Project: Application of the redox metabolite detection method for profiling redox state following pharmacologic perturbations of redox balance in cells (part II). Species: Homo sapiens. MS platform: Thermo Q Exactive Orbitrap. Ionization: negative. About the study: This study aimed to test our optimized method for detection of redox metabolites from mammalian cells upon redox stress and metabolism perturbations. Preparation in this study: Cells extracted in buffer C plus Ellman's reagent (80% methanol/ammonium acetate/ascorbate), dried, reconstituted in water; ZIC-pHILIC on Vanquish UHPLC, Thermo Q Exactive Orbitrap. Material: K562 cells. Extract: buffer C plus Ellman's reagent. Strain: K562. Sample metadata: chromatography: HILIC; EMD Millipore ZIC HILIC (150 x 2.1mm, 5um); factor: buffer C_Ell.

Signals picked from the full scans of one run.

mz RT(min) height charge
866.561 1.67 7.7e5 -
536.505 1.67 7.4e5 1
722.517 1.67 6.3e5 1
894.591 1.67 6.0e5 1
764.525 1.67 6.0e5 -
743.546 1.67 4.3e5 1
714.512 1.67 4.2e5 -
309.280 1.67 3.9e5 1
280.135 1.67 3.4e5 -
671.468 1.67 3.1e5 1
806.560 1.67 2.9e5 -
272.119 1.67 2.8e5 2
689.478 1.67 2.0e5 1
337.311 1.67 2.0e5 -
337.206 1.67 1.9e5 -
307.265 1.67 1.8e5 -
852.581 1.67 1.8e5 -
485.279 1.67 1.7e5 -
91.289 1.67 1.5e5 -
335.296 1.67 1.5e5 -
467.306 1.67 1.2e5 -
393.769 1.67 1.0e5 2
425.258 1.67 8.8e4 -
510.291 1.67 8.3e4 -
619.438 1.67 8.3e4 -
371.066 1.67 8.0e4 -
508.473 1.67 7.5e4 -
370.279 1.67 7.3e4 -
493.321 1.67 7.2e4 -
365.237 1.67 6.8e4 -
506.458 1.67 6.3e4 -
388.253 1.69 3.4e5 1
645.452 1.69 2.4e5 1
266.120 1.69 2.2e5 -
329.249 1.69 2.1e5 -
644.601 1.69 1.6e5 -
390.269 1.69 1.1e5 -
697.485 1.69 1.0e5 -
309.174 1.71 8.8e5 1
778.565 1.71 6.3e5 1
